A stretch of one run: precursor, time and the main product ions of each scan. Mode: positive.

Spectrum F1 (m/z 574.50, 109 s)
372.7403/0.15
359.0320/0.14
326.8466/0.17
315.0037/0.29
310.8747/0.17
308.8750/0.21
304.9754/0.18
270.9783/0.29
260.9491/0.22
258.8169/0.14
256.8218/0.32
254.8230/0.19
252.9176/0.15
250.9198/0.16
216.9232/0.16
191.0401/0.28
150.9769/0.24
135.0021/1.00

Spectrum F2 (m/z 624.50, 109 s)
611.1836/0.25
610.1773/0.54
432.6946/0.29
430.6961/0.29
359.0285/0.26
355.0721/0.29
315.0022/0.37
310.8757/0.32
308.8786/0.35
304.9746/0.28
270.9759/0.45
258.8160/0.28
256.8210/0.49
254.8256/0.44
203.0523/0.35
191.0402/0.30
150.9762/0.24
135.0027/1.00

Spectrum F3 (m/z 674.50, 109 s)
548.6135/0.29
544.7135/0.26
492.6555/0.27
490.6521/0.29
488.6539/0.31
315.0051/0.38
310.8763/0.41
308.8793/0.38
306.9681/0.35
304.9760/0.47
270.9812/0.44
260.9517/0.33
256.8211/0.47
254.8264/0.28
203.0526/0.44
191.0402/0.50
150.9774/0.35
135.0033/1.00

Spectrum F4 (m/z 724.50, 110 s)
722.7089/0.29
714.6863/0.30
594.7390/0.31
486.7555/0.31
364.9290/0.30
362.9358/0.40
359.0341/0.58
315.0026/0.63
310.8756/0.38
308.8794/0.35
304.9758/0.61
270.9798/0.58
260.9521/0.29
219.0278/0.39
203.0518/0.76
191.0406/0.53
150.9762/0.38
135.0022/1.00

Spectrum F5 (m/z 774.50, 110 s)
726.4789/0.50
724.4882/0.51
722.4889/0.63
682.4987/0.44
668.5228/0.45
666.5276/0.79
664.5240/0.77
662.5338/0.47
610.5613/0.54
608.5652/0.78
606.5709/1.00
604.5788/0.62
550.6117/0.60
548.6149/0.71
546.6155/0.63
490.6515/0.60
488.6514/0.67
430.6959/0.45

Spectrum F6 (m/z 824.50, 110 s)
822.6896/0.50
816.3998/0.35
812.3976/0.33
802.4218/0.47
786.4445/0.33
784.4474/0.65
782.4459/0.93
780.4588/1.00
778.4481/0.57
668.5245/0.46
666.5297/0.50
664.5316/0.68
662.5406/0.36
606.5727/0.55
484.7519/0.31
430.6996/0.35
203.0530/0.63
135.0021/0.53

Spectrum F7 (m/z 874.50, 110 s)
866.5842/0.47
864.5738/0.40
863.6504/0.21
862.5471/0.22
858.6638/0.25
856.6912/0.31
856.5594/0.22
854.5595/0.33
852.4816/0.34
830.5902/0.29
800.4199/0.25
798.4122/0.25
796.4171/0.38
784.4307/0.51
782.4353/1.00
780.4420/0.69
778.4503/0.38
135.0018/0.23

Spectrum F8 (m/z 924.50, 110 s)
922.5288/0.30
916.6140/0.36
915.5811/0.45
908.7021/0.33
906.6212/0.34
904.5352/0.32
836.4894/0.35
834.5145/0.29
820.5696/0.37
802.4116/0.43
800.4200/0.63
798.4199/1.00
796.4243/0.69
788.4399/0.39
786.4335/0.61
784.4357/0.51
782.4461/0.40
135.0044/0.37

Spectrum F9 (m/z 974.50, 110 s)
967.6249/0.34
960.3140/0.59
958.3268/0.59
956.3193/0.81
954.3435/0.34
848.4716/0.43
802.4062/0.32
800.4068/0.54
798.4161/0.70
796.4187/0.90
786.4476/0.32
784.4396/1.00
782.4382/0.98
780.4406/0.99
778.4478/0.40
666.5222/0.33
664.5303/0.37
203.0518/0.36

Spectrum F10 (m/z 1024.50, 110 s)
1016.2792/0.42
1012.3073/0.27
1000.5766/0.24
838.5117/0.23
836.4897/0.31
804.4123/0.23
802.4030/0.32
800.4068/0.51
798.4037/0.59
796.4173/0.51
794.4373/0.25
786.4348/0.41
784.4349/0.84
782.4354/1.00
780.4338/0.82
778.4485/0.44
666.5153/0.24
203.0535/0.22

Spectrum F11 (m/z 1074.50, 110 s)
1071.4332/0.60
1070.3640/0.69
1068.4385/0.67
1068.3257/0.56
1066.4332/0.60
1064.6162/0.67
1064.4418/1.00
1062.4507/0.74
1059.4240/0.57
1053.6053/0.55
1040.4359/0.72
908.5188/0.55
890.5512/0.51
798.4116/0.62
796.4200/0.52
784.4412/0.73
782.4415/0.97
780.4451/0.94

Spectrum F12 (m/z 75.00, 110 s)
70.0640/0.04
61.0387/0.20
60.0426/1.00
59.0578/0.60
58.0628/0.06
55.0524/0.05

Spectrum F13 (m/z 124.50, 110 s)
119.0875/0.11
118.0858/1.00
116.0704/0.07
114.0664/0.16
104.1073/0.15
84.0814/0.09
84.0448/0.26
82.0264/0.06
80.9479/0.16
72.0811/0.29
70.0653/0.40
61.0401/0.08
60.0816/0.10
60.0446/0.40
59.0725/0.30
58.0655/0.95
56.0497/0.11
55.0544/0.17

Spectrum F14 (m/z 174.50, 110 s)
163.1149/0.11
162.1109/1.00
157.0965/0.25
135.0017/0.30
130.0862/0.11
118.0859/0.74
110.0698/0.13
103.0377/0.25
100.0744/0.14
90.9756/0.12
85.0282/0.20
84.0804/0.11
82.9440/0.17
80.9471/0.43
70.0650/0.37
60.0803/0.14
59.0602/0.15
58.0650/0.12

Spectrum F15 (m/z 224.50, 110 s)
220.1830/0.05
219.1743/0.05
205.1591/0.15
205.0613/0.06
204.0581/0.16
203.1454/0.05
203.0538/1.00
191.0422/0.09
187.0577/0.10
162.0494/0.06
149.0234/0.09
144.1029/0.20
135.0034/0.45
96.9221/0.07
90.9766/0.18
82.9447/0.15
80.9479/0.29
70.0652/0.05

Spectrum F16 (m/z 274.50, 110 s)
216.9223/0.10
205.0857/0.07
203.0527/0.60
196.8633/0.09
162.0493/0.27
158.9630/0.07
154.9680/0.08
150.9763/0.13
150.0255/0.13
149.0235/0.94
140.9019/0.07
138.9059/0.08
135.0024/1.00
104.9911/0.09
96.9207/0.10
90.9759/0.17
82.9436/0.24
80.9464/0.87

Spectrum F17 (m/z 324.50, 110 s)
301.1405/0.06
270.9805/0.05
260.9513/0.06
216.9221/0.12
203.0534/0.53
198.8627/0.07
191.0407/0.18
164.9223/0.08
164.0314/0.06
162.0492/0.14
160.0352/0.05
154.9677/0.06
150.9777/0.09
138.9054/0.07
135.0024/1.00
96.9207/0.06
82.9426/0.10
80.9463/0.30

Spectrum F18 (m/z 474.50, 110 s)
445.1200/0.23
429.0893/0.17
341.0148/0.27
314.7805/0.20
304.9756/0.22
270.9789/0.24
260.9493/0.17
256.8229/0.36
254.8248/0.26
252.9151/0.17
226.9505/0.17
216.9230/0.30
198.8617/0.19
196.8651/0.22
191.0410/0.24
162.0503/0.20
150.9775/0.21
135.0030/1.00

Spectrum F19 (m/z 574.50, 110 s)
374.7316/0.14
359.0300/0.16
315.0030/0.26
310.8791/0.18
308.8741/0.18
304.9716/0.25
270.9781/0.27
260.9500/0.23
258.8189/0.19
256.8202/0.35
254.8227/0.18
250.9165/0.21
216.9204/0.19
198.8602/0.15
191.0386/0.29
162.0494/0.17
150.9753/0.28
135.0013/1.00

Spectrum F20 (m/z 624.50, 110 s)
612.1875/0.31
611.1794/0.32
610.1824/0.43
432.6942/0.29
430.6931/0.32
359.0310/0.29
355.0671/0.30
315.0050/0.50
310.8758/0.32
308.8826/0.29
304.9759/0.43
270.9768/0.45
260.9493/0.36
256.8199/0.63
254.8235/0.40
203.0523/0.32
150.9769/0.36
135.0026/1.00

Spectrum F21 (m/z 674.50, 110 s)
490.6539/0.39
488.6597/0.26
430.6966/0.28
426.8027/0.26
362.9332/0.25
359.0292/0.27
315.0058/0.53
310.8783/0.33
308.8795/0.43
304.9746/0.58
270.9785/0.42
260.9506/0.29
256.8214/0.46
254.8247/0.42
203.0536/0.58
191.0390/0.25
150.9769/0.34
135.0037/1.00

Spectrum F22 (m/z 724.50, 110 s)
718.8052/0.36
714.6771/0.40
704.6678/0.30
538.8082/0.38
454.8569/0.32
364.9302/0.42
362.9339/0.43
359.0330/0.44
315.0033/0.43
310.8759/0.40
308.8795/0.32
306.9738/0.29
304.9792/0.43
270.9766/0.56
219.0267/0.31
203.0536/0.48
191.0418/0.31
135.0043/1.00

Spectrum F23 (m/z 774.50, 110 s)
724.4784/0.57
722.4879/0.73
682.4991/0.65
680.5001/0.77
668.5278/0.56
666.5225/1.00
664.5313/0.82
662.5352/0.53
608.5675/0.84
606.5693/0.91
604.5731/0.78
550.6028/0.70
548.6109/0.84
546.6169/0.60
488.6555/0.73
432.6923/0.66
430.6985/0.64
203.0525/0.57

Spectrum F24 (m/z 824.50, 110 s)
816.3789/0.41
814.3923/0.45
812.3964/0.43
804.4189/0.40
802.7202/0.38
802.4111/1.00
786.4333/0.50
784.4402/0.84
782.4366/0.71
780.4401/0.80
668.5172/0.35
666.5196/0.58
664.5263/0.65
606.5676/0.45
548.6122/0.41
315.0042/0.43
203.0506/0.55
135.0023/0.53

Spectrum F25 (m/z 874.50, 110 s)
870.5408/0.32
869.7646/0.25
864.8198/0.28
857.7036/0.26
856.4950/0.30
852.4814/0.30
851.8509/0.25
800.4196/0.59
798.4249/0.42
796.4283/0.32
794.4214/0.26
784.4444/0.56
782.4349/1.00
780.4430/0.79
778.4502/0.37
662.5279/0.27
203.0517/0.27
135.0020/0.35

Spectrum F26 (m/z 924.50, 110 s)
916.5323/0.32
912.7213/0.47
908.6174/0.35
908.5129/0.34
906.5389/0.56
904.6855/0.45
904.5389/0.42
903.7405/0.32
802.4086/0.35
800.4182/0.46
798.4275/0.68
796.4223/1.00
792.4373/0.33
786.4447/0.56
784.4396/0.62
782.4478/0.54
780.4522/0.36
203.0556/0.36

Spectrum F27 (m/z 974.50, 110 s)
972.2925/0.28
958.3253/0.39
957.6024/0.23
956.3232/0.41
952.6661/0.26
836.4921/0.25
802.4033/0.27
800.4122/0.54
798.4255/0.46
796.4171/0.42
786.4320/0.26
784.4363/0.51
782.4340/1.00
780.4427/0.63
778.4416/0.28
666.5302/0.20
664.5327/0.21
203.0512/0.19

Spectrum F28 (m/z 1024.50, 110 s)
1024.5011/0.35
1016.2666/0.44
1014.2825/0.42
1012.2722/0.26
900.5583/0.31
892.5457/0.32
890.5535/0.35
888.5565/0.29
800.4047/0.53
798.4213/0.73
796.4119/0.52
794.4295/0.31
786.4513/0.41
784.4365/0.81
782.4335/1.00
780.4402/0.91
778.4297/0.56
776.4577/0.27

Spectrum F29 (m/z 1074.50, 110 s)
1066.4496/0.82
1064.4102/0.64
1062.5229/0.51
1057.6062/0.61
1054.6053/0.58
980.2720/0.47
956.3407/0.66
904.5367/0.46
890.5657/1.00
888.5433/0.64
838.5035/0.46
836.5201/0.65
800.4171/0.53
798.4297/0.52
796.4578/0.61
786.4543/0.48
782.4537/0.97
780.4354/0.59

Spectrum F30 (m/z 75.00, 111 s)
69.0441/0.04
61.0421/0.23
60.0445/1.00
59.8634/0.05
59.0600/0.51
58.0661/0.06
55.0547/0.06

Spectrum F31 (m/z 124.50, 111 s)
119.0894/0.09
118.0867/1.00
116.0715/0.07
114.0668/0.16
104.1076/0.16
84.0824/0.08
84.0449/0.25
82.0268/0.09
80.9481/0.14
72.0819/0.28
70.0657/0.39
61.0403/0.09
60.0816/0.07
60.0449/0.47
59.0727/0.28
58.0655/0.97
56.0504/0.12
55.0544/0.18

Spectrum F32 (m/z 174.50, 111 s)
163.1164/0.13
162.1129/1.00
157.0967/0.22
135.0032/0.34
118.0864/0.83
110.0727/0.10
103.0394/0.27
102.0928/0.13
100.0764/0.15
90.9766/0.11
85.0287/0.25
84.0810/0.21
82.9445/0.15
80.9479/0.49
70.0657/0.45
60.0815/0.18
59.0619/0.28
58.0653/0.12

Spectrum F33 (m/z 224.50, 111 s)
219.1761/0.05
205.1568/0.18
205.0597/0.05
204.0547/0.14
203.1466/0.06
203.0507/1.00
191.0386/0.12
187.0566/0.11
162.0485/0.11
158.9630/0.06
149.0206/0.07
145.1030/0.06
144.1002/0.26
135.0015/0.50
96.9188/0.06
90.9749/0.14
82.9426/0.10
80.9458/0.25

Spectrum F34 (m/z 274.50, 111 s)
216.9220/0.08
205.0836/0.06
203.0514/0.52
198.8609/0.07
191.0390/0.06
164.9209/0.09
162.0480/0.26
158.9618/0.06
154.9667/0.06
150.9748/0.11
150.0234/0.09
149.0227/0.72
138.9049/0.09
135.0014/1.00
96.9199/0.08
90.9762/0.10
82.9433/0.22
80.9465/0.67

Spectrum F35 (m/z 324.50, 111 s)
280.9619/0.04
260.9503/0.07
250.9218/0.04
216.9233/0.08
206.8935/0.04
203.0532/0.36
198.8639/0.06
196.8651/0.05
191.0419/0.13
164.9201/0.07
164.0297/0.04
162.0505/0.12
150.9755/0.09
138.9061/0.05
135.0024/1.00
96.9207/0.08
82.9433/0.09
80.9462/0.27

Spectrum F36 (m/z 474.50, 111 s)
445.1234/0.26
362.9353/0.19
341.0180/0.24
314.7833/0.18
304.9754/0.21
270.9818/0.30
260.9482/0.18
258.8192/0.20
256.8199/0.36
254.8257/0.25
250.9211/0.15
216.9240/0.21
198.8621/0.20
196.8646/0.21
191.0390/0.26
162.0492/0.15
150.9766/0.19
135.0024/1.00

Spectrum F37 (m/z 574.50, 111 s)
362.9319/0.18
359.0323/0.18
315.0021/0.36
310.8748/0.19
308.8801/0.22
306.9705/0.18
304.9756/0.27
270.9765/0.36
260.9496/0.24
258.8188/0.21
256.8224/0.34
254.8214/0.22
250.9197/0.19
216.9232/0.18
203.0533/0.21
191.0397/0.30
150.9762/0.27
135.0024/1.00

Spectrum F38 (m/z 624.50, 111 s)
610.1884/0.34
490.6524/0.25
432.6947/0.22
430.6983/0.21
359.0295/0.31
355.0677/0.25
315.0041/0.33
310.8787/0.26
308.8782/0.28
304.9767/0.36
270.9804/0.36
260.9485/0.21
256.8227/0.40
254.8234/0.31
203.0545/0.26
191.0421/0.36
150.9767/0.31
135.0035/1.00

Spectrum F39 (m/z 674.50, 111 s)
542.7192/0.23
538.8179/0.30
492.6564/0.26
490.6572/0.30
364.9310/0.23
359.0336/0.38
315.0045/0.52
310.8771/0.25
308.8821/0.37
306.9730/0.33
304.9771/0.47
270.9797/0.42
260.9493/0.28
256.8218/0.25
203.0528/0.36
191.0406/0.32
150.9774/0.38
135.0037/1.00

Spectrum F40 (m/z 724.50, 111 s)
714.6865/0.38
548.6039/0.38
544.7061/0.30
484.7540/0.30
480.8476/0.31
364.9312/0.38
362.9326/0.37
359.0288/0.61
315.0041/0.59
310.8751/0.35
308.8746/0.47
304.9734/0.63
270.9736/0.40
219.0282/0.37
203.0503/1.00
191.0392/0.30
150.9747/0.31
135.0022/0.93

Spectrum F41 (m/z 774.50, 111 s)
724.4790/0.69
722.4884/0.57
668.5328/0.47
666.5272/0.82
664.5301/0.88
610.5630/0.48
608.5685/0.83
606.5685/1.00
604.5706/0.70
550.6077/0.67
548.6108/0.96
546.6185/0.81
492.6504/0.46
488.6581/0.79
432.6961/0.76
430.6990/0.72
203.0531/0.56
135.0032/0.50

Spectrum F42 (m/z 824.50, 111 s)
802.4212/0.69
800.7136/0.43
800.4171/0.41
786.4446/0.39
784.4408/0.96
782.4339/1.00
780.4522/0.61
778.4421/0.48
724.4825/0.40
666.5261/0.61
664.5255/0.44
662.5342/0.47
606.5697/0.47
546.6060/0.46
359.0294/0.40
304.9792/0.45
203.0532/0.83
135.0033/0.71

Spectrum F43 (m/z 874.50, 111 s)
866.5562/0.21
854.7679/0.25
854.5699/0.23
852.4760/0.44
806.6413/0.22
800.4257/0.29
798.4201/0.35
786.4417/0.24
784.4410/0.44
782.4436/1.00
780.4426/0.69
778.4424/0.37
764.7780/0.25
714.6865/0.23
359.0279/0.24
304.9756/0.23
203.0527/0.34
134.9997/0.31

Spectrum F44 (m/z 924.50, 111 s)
906.5459/1.00
904.7277/0.38
904.5176/0.54
904.1962/0.33
902.6070/0.57
900.5842/0.40
816.3731/0.35
803.6464/0.32
802.4144/0.57
800.4142/0.77
798.4185/0.67
796.4144/0.96
794.4200/0.36
786.4250/0.60
784.4423/0.49
782.4470/0.38
780.4525/0.53
666.5158/0.32

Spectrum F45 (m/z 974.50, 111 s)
972.2981/0.25
962.3098/0.25
960.3358/0.51
958.3127/0.41
956.6164/0.35
956.3069/0.49
954.3187/0.34
952.3345/0.24
800.4075/0.36
798.4177/0.73
796.4261/0.45
794.4139/0.31
788.4330/0.32
786.4467/0.56
784.4308/0.70
782.4437/0.98
780.4468/1.00
778.4532/0.57

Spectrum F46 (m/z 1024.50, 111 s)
1022.2435/0.23
1020.2700/0.22
1018.2606/0.39
1016.2606/0.38
1014.2742/0.57
1010.3979/0.24
1006.7365/0.32
892.5385/0.23
890.5573/0.29
800.4117/0.32
798.4111/0.39
796.4176/0.41
794.4307/0.33
786.4256/0.34
784.4365/0.44
782.4457/1.00
780.4462/0.59
778.4517/0.38

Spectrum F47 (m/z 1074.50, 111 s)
1068.4368/0.62
1066.4192/1.00
1062.4736/0.48
1061.4967/0.53
1058.3856/0.47
1056.4039/0.45
1050.9526/0.47
958.3206/0.60
890.5394/0.38
888.5613/0.39
836.4946/0.62
834.5112/0.52
800.4202/0.57
798.4123/0.79
784.4413/0.41
782.4412/0.79
780.4384/0.46
778.4553/0.40

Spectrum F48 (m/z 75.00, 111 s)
61.0424/0.21
60.0442/1.00
59.0599/0.63
58.0658/0.06

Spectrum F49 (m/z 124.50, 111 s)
119.0893/0.11
118.0872/1.00
116.0720/0.07
114.0663/0.18
104.1076/0.18
84.0811/0.09
84.0449/0.26
83.0600/0.05
80.9479/0.14
72.0817/0.28
70.0657/0.29
61.0422/0.08
60.0812/0.08
60.0448/0.37
59.0724/0.33
58.0655/0.77
56.0499/0.09
55.0549/0.15

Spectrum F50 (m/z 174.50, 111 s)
163.1153/0.12
163.0485/0.11
162.1119/1.00
160.0954/0.13
157.0964/0.28
135.0021/0.40
130.0872/0.12
118.0863/0.66
110.0706/0.11
103.0388/0.19
100.0749/0.10
90.9759/0.11
85.0267/0.16
82.9431/0.11
80.9470/0.30
70.0644/0.29
60.0801/0.14
59.0593/0.21

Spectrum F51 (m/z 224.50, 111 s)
220.1796/0.07
205.1568/0.17
205.0606/0.05
204.0541/0.13
203.0506/1.00
191.0379/0.14
187.0568/0.11
162.0497/0.06
158.9617/0.06
157.0973/0.06
149.0224/0.07
145.1014/0.05
144.1003/0.24
135.0015/0.63
96.9206/0.07
90.9754/0.12
82.9438/0.09
80.9461/0.25

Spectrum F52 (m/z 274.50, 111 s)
226.9492/0.07
225.0331/0.07
216.9207/0.10
203.0507/0.54
191.0398/0.08
165.0126/0.07
164.9200/0.09
162.0485/0.25
150.9759/0.14
150.0229/0.09
149.0225/0.64
140.8998/0.06
138.9034/0.09
135.0007/1.00
96.9194/0.10
90.9748/0.08
82.9430/0.20
80.9461/0.62

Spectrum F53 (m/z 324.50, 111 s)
270.9779/0.04
260.9510/0.05
216.9255/0.09
203.0536/0.40
198.8640/0.06
196.8646/0.06
191.0418/0.15
164.9213/0.07
162.0508/0.12
154.9696/0.05
150.9776/0.08
138.9067/0.06
136.0059/0.07
135.0033/1.00
96.9214/0.06
82.9448/0.08
80.9475/0.24

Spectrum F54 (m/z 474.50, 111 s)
445.1176/0.15
429.0885/0.10
341.0157/0.20
310.8759/0.11
304.9699/0.16
270.9732/0.14
258.8148/0.13
256.8180/0.26
254.8201/0.18
250.9177/0.13
216.9210/0.12
198.8599/0.18
196.8621/0.16
191.0384/0.18
162.0492/0.14
150.9765/0.15
135.0011/1.00
80.9462/0.15

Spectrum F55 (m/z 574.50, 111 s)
372.7390/0.13
364.9321/0.14
362.9340/0.15
359.0305/0.22
315.0048/0.35
310.8768/0.20
308.8787/0.28
306.9777/0.15
304.9741/0.35
270.9800/0.20
260.9503/0.19
256.8204/0.23
254.8220/0.16
250.9214/0.14
191.0411/0.23
162.0504/0.17
150.9772/0.31
135.0032/1.00

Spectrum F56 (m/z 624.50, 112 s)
611.1797/0.25
610.1881/0.49
490.6527/0.22
432.6957/0.22
359.0315/0.34
355.0717/0.25
315.0058/0.44
310.8792/0.22
308.8784/0.27
304.9765/0.39
270.9771/0.32
260.9474/0.22
256.8223/0.41
254.8250/0.28
203.0516/0.30
191.0412/0.32
150.9777/0.31
135.0027/1.00

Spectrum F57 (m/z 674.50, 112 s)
664.8245/0.22
538.8087/0.21
432.6972/0.21
362.9323/0.25
359.0313/0.46
315.0026/0.48
310.8741/0.28
308.8744/0.43
306.9692/0.25
304.9716/0.70
270.9757/0.25
260.9478/0.21
256.8224/0.30
250.9200/0.27
203.0496/0.21
191.0401/0.42
150.9755/0.28
135.0016/1.00

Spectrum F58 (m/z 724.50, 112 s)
714.6727/0.36
712.6823/0.27
708.7870/0.28
598.7492/0.33
480.8432/0.33
364.9288/0.40
362.9308/0.36
359.0287/0.81
315.0020/0.49
310.8728/0.36
308.8778/0.38
306.9682/0.24
304.9734/0.63
270.9781/0.40
219.0267/0.38
203.0505/1.00
150.9748/0.30
135.0016/0.83

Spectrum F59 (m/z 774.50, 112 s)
724.4765/0.73
722.4886/0.70
682.5013/0.58
680.5010/0.53
668.5217/0.64
666.5262/0.94
664.5281/1.00
662.5269/0.72
608.5652/0.91
606.5677/0.95
604.5682/0.84
550.6060/0.71
548.6115/0.80
546.6127/0.61
490.6532/0.69
488.6529/0.61
432.6909/0.56
430.6960/0.53

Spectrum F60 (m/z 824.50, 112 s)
816.4053/0.36
814.3851/0.43
802.4072/0.67
800.4138/0.47
786.4290/0.35
784.4470/0.59
782.4425/1.00
780.4365/0.84
696.4763/0.34
666.5275/0.46
664.5217/0.77
662.5338/0.33
608.5664/0.36
548.6143/0.57
359.0301/0.45
304.9735/0.58
203.0504/0.59
135.0024/0.64

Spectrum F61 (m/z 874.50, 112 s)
868.7387/0.29
862.6614/0.39
860.5350/0.33
856.4816/0.29
832.6846/0.28
810.6232/0.28
800.4222/0.36
798.4202/0.48
796.4198/0.36
784.4425/0.50
782.4418/0.88
780.4376/1.00
778.4612/0.55
668.5228/0.30
600.6686/0.28
359.0313/0.29
203.0515/0.55
135.0029/0.48

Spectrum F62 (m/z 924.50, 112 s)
906.5397/0.61
904.5399/0.72
902.5273/0.59
851.6099/0.57
814.4153/0.59
802.4176/0.70
800.4108/0.79
798.4114/0.99
796.4207/0.82
788.4282/0.58
786.4327/0.70
784.4357/1.00
782.4507/0.91
780.4593/0.84
778.4444/0.56
720.5439/0.86
716.6596/0.66
135.0023/0.75

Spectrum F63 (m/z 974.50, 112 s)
960.5516/0.23
960.3265/0.25
958.3069/0.33
956.3119/0.36
954.3469/0.30
888.5673/0.31
802.4052/0.35
800.4019/0.63
798.4189/0.79
796.4243/0.44
794.4135/0.28
786.4398/0.45
784.4429/0.78
782.4407/1.00
780.4444/0.52
778.4426/0.29
666.5243/0.28
203.0524/0.24

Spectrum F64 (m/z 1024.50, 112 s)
1022.6752/0.22
1018.2855/0.29
1014.2964/0.25
1008.6332/0.24
896.6036/0.23
836.5126/0.31
832.5317/0.21
812.4045/0.30
802.4194/0.28
800.4093/0.43
798.4260/0.53
796.4276/0.44
794.4298/0.32
786.4479/0.46
784.4452/0.77
782.4481/1.00
780.4520/0.69
778.4521/0.42

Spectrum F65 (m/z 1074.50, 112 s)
1066.4244/0.46
1064.4319/0.59
1054.5261/0.48
892.5602/0.47
890.5497/0.53
888.5781/0.58
852.5001/0.48
838.5011/0.61
836.5149/0.74
834.4873/0.58
802.4186/0.48
800.4176/0.49
798.4169/0.92
794.4388/0.47
784.4570/1.00
782.4424/0.99
780.4504/0.87
778.4565/0.46

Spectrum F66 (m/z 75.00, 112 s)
70.0660/0.05
61.0413/0.22
60.0443/1.00
59.8681/0.05
59.0591/0.58
58.0660/0.04
55.0534/0.05

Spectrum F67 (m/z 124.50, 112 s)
119.0859/0.11
118.0845/0.98
114.0645/0.17
104.1055/0.15
84.0790/0.12
84.0426/0.28
83.0596/0.07
80.9462/0.16
72.0800/0.26
70.0638/0.39
61.0390/0.09
60.0801/0.09
60.0438/0.35
59.0715/0.37
58.0640/1.00
57.0566/0.05
56.0487/0.13
55.0536/0.08

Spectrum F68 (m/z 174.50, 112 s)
163.1149/0.10
163.0514/0.09
162.1113/1.00
157.0963/0.25
135.0014/0.30
118.0854/0.67
110.0706/0.09
103.0384/0.17
100.0748/0.11
85.0278/0.17
84.0800/0.09
84.0439/0.11
82.9441/0.12
80.9466/0.33
70.0637/0.27
60.0800/0.14
59.0613/0.19
58.0634/0.12

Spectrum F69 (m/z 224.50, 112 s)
220.1797/0.06
215.0126/0.05
205.1585/0.21
204.0546/0.16
203.0512/1.00
191.0384/0.10
187.0544/0.11
162.0487/0.07
158.9631/0.07
157.0954/0.05
149.0213/0.09
145.1019/0.06
144.0997/0.23
135.0013/0.57
96.9191/0.06
90.9749/0.15
82.9436/0.12
80.9466/0.22

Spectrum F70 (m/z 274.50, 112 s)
225.0386/0.07
216.9233/0.07
205.0859/0.09
204.0568/0.08
203.0538/0.59
191.0434/0.07
164.9240/0.09
162.0515/0.25
150.9768/0.13
150.0265/0.14
149.0240/0.99
140.9027/0.07
138.9062/0.09
135.0034/1.00
96.9215/0.09
90.9772/0.10
82.9450/0.20
80.9481/0.55

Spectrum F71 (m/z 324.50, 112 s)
270.9808/0.05
260.9496/0.05
216.9234/0.06
203.0533/0.33
198.8633/0.04
196.8644/0.04
191.0418/0.10
164.9224/0.05
162.0509/0.08
150.9777/0.09
138.9063/0.04
135.0037/1.00
96.9216/0.06
82.9444/0.06
80.9479/0.21

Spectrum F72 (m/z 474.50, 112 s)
445.1149/0.16
359.0294/0.17
341.0168/0.25
314.9997/0.15
304.9738/0.22
270.9775/0.19
258.8162/0.15
256.8189/0.34
254.8219/0.26
250.9183/0.15
216.9216/0.19
198.8606/0.18
196.8632/0.19
191.0396/0.22
162.0489/0.15
150.9759/0.22
135.0016/1.00
80.9462/0.16

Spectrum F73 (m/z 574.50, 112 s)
480.8490/0.13
446.8503/0.12
364.9367/0.12
359.0347/0.27
324.8588/0.14
315.0060/0.31
308.8801/0.16
306.9741/0.13
304.9784/0.34
270.9788/0.23
260.9473/0.19
256.8222/0.20
254.8271/0.16
250.9203/0.13
198.8625/0.12
191.0423/0.23
150.9780/0.27
135.0038/1.00

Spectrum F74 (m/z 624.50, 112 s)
611.1880/0.30
610.1822/0.52
492.6514/0.24
432.6948/0.29
430.6972/0.25
359.0284/0.43
355.0738/0.38
315.0047/0.49
310.8741/0.26
308.8785/0.25
304.9763/0.53
270.9812/0.33
256.8227/0.44
254.8261/0.35
203.0535/0.24
191.0404/0.32
150.9770/0.41
135.0034/1.00

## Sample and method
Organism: Homo sapiens
Acquired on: TripleTOF 5600+
Run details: material: serum; clinical group: NASH with hepatocellular carcinoma; method: SWATH positive mode
Study: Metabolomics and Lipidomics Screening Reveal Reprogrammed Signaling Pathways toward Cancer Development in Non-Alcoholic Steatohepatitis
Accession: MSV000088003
